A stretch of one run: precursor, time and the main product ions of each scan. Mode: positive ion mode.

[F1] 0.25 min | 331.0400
- 56.9652 (29)
- 58.0204 (4)
- 80.9480 (100)
- 82.9450 (68)
- 96.9219 (66)
- 98.9190 (10)
- 128.9993 (4)
- 134.0189 (20)
- 140.0683 (60)
- 155.9046 (5)
- 176.0411 (6)
- 191.0401 (11)
- 199.0747 (9)
- 202.8866 (6)
- 211.0704 (5)
- 211.1051 (22)
- 211.9966 (54)
- 214.0070 (6)
- 214.0556 (8)
- 217.0852 (7)
- 225.0546 (48)
- 243.0648 (50)
- 261.0764 (11)
- 269.0437 (26)
- 287.0543 (77)
- 287.9109 (6)
- 298.0749 (5)
- 299.8850 (5)
- 305.0649 (29)

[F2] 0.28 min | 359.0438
- 62.9821 (9)
- 80.9477 (1)
- 96.9218 (4)
- 112.8957 (1)
- 132.0031 (9)
- 134.0188 (4)
- 135.0026 (1)
- 138.0525 (5)
- 146.0185 (4)
- 160.0346 (3)
- 175.0451 (2)
- 189.0612 (2)
- 191.0400 (4)
- 191.0766 (1)
- 199.9904 (19)
- 204.0244 (15)
- 226.0058 (3)
- 241.0176 (1)
- 243.0324 (2)
- 255.0326 (9)
- 257.0482 (7)
- 269.0482 (53)
- 270.0512 (2)
- 271.0647 (2)
- 283.0269 (2)
- 287.0587 (18)
- 301.0380 (13)
- 313.0378 (1)
- 315.0533 (4)
- 341.0322 (1)
- 359.0438 (100)

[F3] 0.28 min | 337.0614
- 61.9743 (1)
- 62.9822 (3)
- 72.0810 (2)
- 77.9690 (1)
- 80.9480 (5)
- 82.9451 (1)
- 125.0208 (2)
- 132.0031 (19)
- 134.0186 (1)
- 138.0524 (8)
- 140.0681 (22)
- 141.0718 (2)
- 146.0189 (5)
- 160.0347 (4)
- 162.0500 (1)
- 164.0293 (5)
- 174.0139 (1)
- 175.0454 (10)
- 176.0413 (2)
- 178.0084 (6)
- 182.0424 (2)
- 184.0943 (3)
- 189.0601 (2)
- 191.0762 (1)
- 203.0764 (16)
- 204.0243 (30)
- 217.0560 (6)
- 221.0523 (2)
- 221.0874 (5)
- 233.0508 (7)
- 235.0668 (2)
- 247.0666 (7)
- 261.0455 (3)
- 265.0649 (2)
- 279.0561 (18)
- 337.0615 (100)

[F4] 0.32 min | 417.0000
- 62.9822 (2)
- 80.9480 (8)
- 135.0027 (15)
- 180.9022 (2)
- 191.0404 (9)
- 199.9905 (29)
- 255.0337 (8)
- 269.0490 (6)
- 323.0206 (8)
- 337.0349 (10)
- 359.0422 (8)
- 381.0257 (100)
- 381.0750 (3)
- 382.0280 (4)

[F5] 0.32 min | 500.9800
- 96.9216 (4)
- 135.0029 (4)
- 142.9479 (4)
- 150.0141 (4)
- 164.9302 (18)
- 199.9900 (28)
- 212.1331 (4)
- 255.0315 (5)
- 316.7203 (4)
- 353.0309 (8)
- 354.0294 (7)
- 375.0091 (22)
- 376.0121 (4)
- 381.0254 (100)
- 382.0216 (6)
- 403.0070 (72)
- 410.9859 (10)

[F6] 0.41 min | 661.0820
- 58.0657 (23)
- 70.0653 (3)
- 72.0809 (16)
- 115.1219 (4)
- 142.9417 (3)
- 182.0438 (4)
- 299.0222 (5)
- 313.9688 (4)
- 315.0797 (100)
- 316.0813 (21)
- 328.2246 (3)
- 344.9930 (5)
- 368.9992 (23)
- 405.0121 (19)
- 465.9865 (4)
- 490.8026 (4)
- 529.0457 (4)
- 544.9738 (3)
- 661.0837 (19)

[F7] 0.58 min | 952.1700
- 50.7871 (5)
- 50.8922 (6)
- 83.4394 (8)
- 84.6702 (7)
- 147.6576 (8)
- 315.0794 (100)
- 359.5064 (11)
- 441.2867 (10)
- 883.2240 (11)

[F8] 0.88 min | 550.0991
- 112.0996 (5)
- 146.0597 (17)
- 159.0919 (2)
- 188.0705 (100)
- 189.0737 (3)
- 205.0972 (30)
- 302.0196 (7)
- 346.0096 (6)

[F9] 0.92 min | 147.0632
- 91.0542 (7)
- 118.0650 (100)
- 119.0685 (16)
- 147.0634 (6)

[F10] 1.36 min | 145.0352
- 84.9598 (21)
- 97.0076 (11)
- 102.9700 (2)
- 104.0085 (2)
- 118.0651 (26)
- 122.0192 (100)

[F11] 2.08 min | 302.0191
- 56.9547 (3)
- 58.0655 (2)
- 70.0654 (27)
- 71.9294 (4)
- 72.9375 (14)
- 90.9480 (10)
- 97.0757 (3)
- 99.0918 (5)
- 99.9482 (4)
- 102.0553 (4)
- 107.0959 (3)
- 111.0915 (4)
- 112.0995 (100)
- 114.9350 (4)
- 116.9508 (6)
- 126.0899 (2)
- 130.9662 (3)
- 132.9453 (4)
- 143.9753 (3)
- 148.9785 (3)
- 157.0059 (3)
- 174.0089 (4)
- 217.0260 (4)
- 243.0058 (11)
- 256.0779 (3)
- 302.0201 (16)

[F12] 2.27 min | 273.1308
- 53.9736 (4)
- 58.0655 (30)
- 87.0303 (4)
- 232.9283 (5)
- 273.1308 (100)

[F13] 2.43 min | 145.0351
- 84.9598 (14)
- 97.0076 (11)
- 121.9659 (3)
- 122.0191 (100)

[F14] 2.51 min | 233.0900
- 53.0082 (2)
- 60.0448 (13)
- 62.9806 (3)
- 84.9600 (4)
- 114.1135 (3)
- 121.0324 (3)
- 146.0599 (100)
- 163.0876 (4)
- 174.0547 (82)
- 175.0576 (4)
- 191.0814 (6)

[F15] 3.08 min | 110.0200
- 67.0546 (8)
- 77.9987 (4)
- 79.0542 (3)
- 81.0700 (3)
- 87.0041 (100)
- 90.9476 (2)
- 96.0091 (14)

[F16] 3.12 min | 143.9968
- 56.9652 (2)
- 78.9972 (6)
- 84.9598 (92)
- 97.0076 (28)
- 98.0966 (3)
- 102.0131 (3)
- 102.9703 (24)
- 120.0235 (59)
- 120.9807 (10)
- 121.9660 (7)
- 122.0191 (100)

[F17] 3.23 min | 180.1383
- 50.0190 (2)
- 56.9652 (100)
- 72.9373 (4)
- 97.9912 (45)
- 113.9634 (6)
- 116.0019 (54)
- 116.9717 (42)
- 130.8982 (3)
- 134.0126 (39)
- 139.9877 (15)
- 148.9622 (6)
- 152.0233 (6)
- 155.9741 (4)
- 156.9696 (6)
- 175.0277 (5)
- 180.1381 (81)

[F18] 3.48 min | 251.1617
- 89.0598 (4)
- 138.8804 (4)
- 181.1035 (4)
- 229.0746 (6)
- 251.1611 (100)

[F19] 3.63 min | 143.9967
- 56.9651 (3)
- 60.9581 (3)
- 78.9972 (6)
- 79.0180 (8)
- 84.9597 (88)
- 88.0232 (5)
- 97.0075 (20)
- 102.0129 (2)
- 102.9702 (23)
- 120.0235 (47)
- 120.9810 (10)
- 121.9659 (6)
- 122.0191 (100)

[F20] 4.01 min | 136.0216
- 53.0331 (2)
- 53.9728 (1)
- 70.9421 (2)
- 85.1016 (2)
- 91.0541 (4)
- 93.0699 (3)
- 107.0495 (2)
- 107.0858 (2)
- 121.0886 (2)
- 136.0215 (100)

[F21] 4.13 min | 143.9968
- 56.9653 (2)
- 60.9581 (7)
- 79.0180 (9)
- 84.9598 (72)
- 88.0232 (5)
- 97.0077 (23)
- 98.0966 (4)
- 102.9702 (19)
- 120.0236 (43)
- 120.9809 (8)
- 121.9660 (12)
- 122.0192 (100)

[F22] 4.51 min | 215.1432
- 50.9989 (5)
- 74.0967 (8)
- 84.9599 (8)
- 117.1357 (7)
- 133.9270 (28)
- 149.9399 (13)
- 150.9423 (10)
- 151.9377 (100)
- 171.2210 (8)
- 173.0967 (8)
- 176.9381 (13)
- 181.0707 (8)
- 215.1428 (45)

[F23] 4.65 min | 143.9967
- 56.9652 (3)
- 60.9581 (6)
- 62.9294 (10)
- 78.9969 (3)
- 79.0179 (10)
- 84.9598 (60)
- 88.0231 (6)
- 97.0076 (17)
- 98.0963 (2)
- 102.9702 (16)
- 103.9554 (5)
- 120.0235 (33)
- 120.9653 (3)
- 120.9807 (8)
- 121.9661 (59)
- 122.0192 (100)

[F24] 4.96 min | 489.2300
- 80.9479 (100)
- 109.0661 (3)
- 141.8627 (3)
- 277.1534 (2)
- 278.7393 (3)
- 447.2399 (15)
- 448.2445 (10)
- 453.2587 (21)
- 465.2516 (25)
- 466.2560 (13)
- 489.2339 (11)

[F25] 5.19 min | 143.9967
- 60.9580 (8)
- 62.9295 (18)
- 79.0182 (12)
- 84.9597 (60)
- 88.0232 (9)
- 97.0077 (14)
- 102.9479 (2)
- 102.9702 (16)
- 103.0537 (2)
- 103.9556 (13)
- 119.9512 (2)
- 120.0236 (28)
- 120.9650 (10)
- 120.9808 (11)
- 121.9661 (100)
- 122.0192 (89)

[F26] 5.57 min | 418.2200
- 119.0855 (100)
- 120.0889 (69)
- 121.0922 (18)

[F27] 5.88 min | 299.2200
- 70.0656 (9)
- 83.0862 (8)
- 112.0993 (32)
- 160.9046 (6)
- 177.9238 (8)
- 219.8513 (7)
- 259.7191 (7)
- 282.2793 (27)
- 299.2195 (100)

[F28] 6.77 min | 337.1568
- 72.0387 (4)
- 128.9383 (4)
- 156.0518 (5)
- 163.8032 (5)
- 182.8261 (4)
- 214.0147 (7)
- 225.2109 (5)
- 251.0704 (6)
- 253.0882 (7)
- 271.0984 (26)
- 273.1150 (38)
- 274.1175 (6)
- 291.1249 (100)
- 309.1338 (8)
- 314.1401 (6)

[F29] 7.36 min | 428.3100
- 55.8966 (38)
- 62.0135 (46)
- 95.0854 (100)
- 101.9344 (47)
- 111.1063 (43)
- 197.0485 (49)
- 225.8889 (51)
- 286.1552 (54)
- 421.1093 (56)

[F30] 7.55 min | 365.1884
- 72.9372 (7)
- 279.1037 (15)
- 281.1194 (27)
- 282.1227 (2)
- 283.1344 (8)
- 297.1133 (6)
- 299.1298 (25)
- 301.1456 (100)
- 302.1481 (7)
- 319.1562 (94)
- 320.1590 (9)
- 324.1609 (6)
- 337.1671 (9)
- 342.1725 (6)

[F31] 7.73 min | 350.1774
- 57.0364 (2)
- 72.9374 (7)
- 90.9478 (5)
- 140.0414 (4)
- 153.1451 (3)
- 305.1205 (7)
- 307.1349 (64)
- 309.1506 (99)
- 310.1537 (5)
- 323.1296 (4)
- 325.1460 (6)
- 327.1608 (100)
- 328.1637 (6)

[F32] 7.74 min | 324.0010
- 58.0838 (3)
- 59.0359 (3)
- 64.0161 (4)
- 66.0315 (4)
- 100.8651 (4)
- 107.0578 (7)
- 112.9290 (5)
- 158.9590 (8)
- 179.9725 (4)
- 181.9507 (8)
- 196.9365 (4)
- 196.9981 (17)
- 198.9530 (27)
- 212.9689 (19)
- 238.0000 (6)
- 239.0078 (8)
- 251.9805 (6)
- 264.9878 (100)
- 265.9890 (5)
- 270.1676 (4)
- 281.9894 (9)
- 283.0003 (7)
- 324.0005 (19)

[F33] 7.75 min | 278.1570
- 57.0701 (5)
- 64.4218 (5)
- 72.8120 (5)
- 121.7593 (5)
- 127.6496 (6)
- 212.6111 (7)
- 278.1569 (100)

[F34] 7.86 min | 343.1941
- 56.9651 (3)
- 70.0653 (17)
- 72.9373 (6)
- 99.0916 (4)
- 112.0995 (100)
- 116.9511 (4)
- 117.9585 (3)
- 130.9661 (5)
- 132.9454 (5)
- 147.0974 (3)
- 159.9694 (3)
- 229.9992 (5)
- 243.0047 (5)
- 300.0225 (8)
- 302.0192 (43)
- 343.1893 (68)

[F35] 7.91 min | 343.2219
- 56.0504 (3)
- 58.0656 (3)
- 70.0654 (16)
- 71.9296 (4)
- 72.9374 (4)
- 72.9925 (3)
- 90.9475 (4)
- 99.9479 (7)
- 103.0343 (3)
- 112.0993 (100)
- 112.8414 (3)
- 114.9343 (4)
- 116.9509 (4)
- 129.1613 (3)
- 130.9667 (6)
- 132.9450 (6)
- 186.0047 (4)
- 229.9954 (4)
- 300.0244 (7)
- 302.0195 (39)
- 303.0204 (4)
- 343.2227 (61)

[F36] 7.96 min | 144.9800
- 62.9294 (18)
- 103.9555 (11)
- 121.9661 (100)
- 122.0193 (3)
- 144.9821 (4)

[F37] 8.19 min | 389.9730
- 57.0080 (5)
- 71.9461 (5)
- 73.9245 (5)
- 76.9786 (5)
- 87.9770 (9)
- 104.9921 (6)
- 130.9950 (9)
- 132.0032 (60)
- 146.0189 (36)
- 149.8985 (23)
- 162.0138 (6)
- 204.9406 (28)
- 223.9615 (6)
- 253.0242 (20)
- 273.9613 (29)
- 279.0029 (40)
- 291.9726 (100)
- 301.9928 (49)
- 304.9803 (22)
- 321.9828 (33)
- 322.2047 (6)
- 345.9834 (50)
- 389.9727 (36)

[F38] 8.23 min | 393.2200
- 72.9373 (3)
- 128.9620 (2)
- 307.1355 (21)
- 309.1506 (26)
- 311.1663 (15)
- 325.1467 (4)
- 327.1606 (19)
- 329.1770 (100)
- 330.1808 (9)
- 347.1881 (54)
- 348.1895 (2)

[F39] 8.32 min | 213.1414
- 88.0757 (5)
- 90.9033 (10)
- 130.9328 (2)
- 131.9298 (38)
- 145.0428 (5)
- 148.9431 (7)
- 149.9404 (100)
- 167.9511 (7)
- 172.9561 (6)
- 195.1314 (2)
- 213.1421 (15)

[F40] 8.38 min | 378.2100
- 56.9787 (3)
- 72.9374 (6)
- 80.9477 (3)
- 81.9429 (3)
- 157.0565 (4)
- 218.8676 (4)
- 280.7455 (4)
- 303.2285 (3)
- 333.1498 (6)
- 335.1660 (44)
- 337.1824 (100)
- 338.1885 (6)
- 353.1735 (4)
- 355.1516 (6)
- 355.1929 (82)
- 356.1941 (4)
- 364.4477 (4)

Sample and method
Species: Rattus norvegicus
Mass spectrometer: Q Exactive
Preparation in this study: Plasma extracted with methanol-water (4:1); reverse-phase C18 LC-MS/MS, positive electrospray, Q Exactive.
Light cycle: normal light-dark
Treatment: prebiotic diet
Method: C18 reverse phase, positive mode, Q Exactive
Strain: Sprague-Dawley
Material: blood plasma
Latitude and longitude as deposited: 40.10 N, 102.50 W
Time: day 60
Extract: methanol-water (4:1)
Data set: ONR Primary - Rat - plasma
Repository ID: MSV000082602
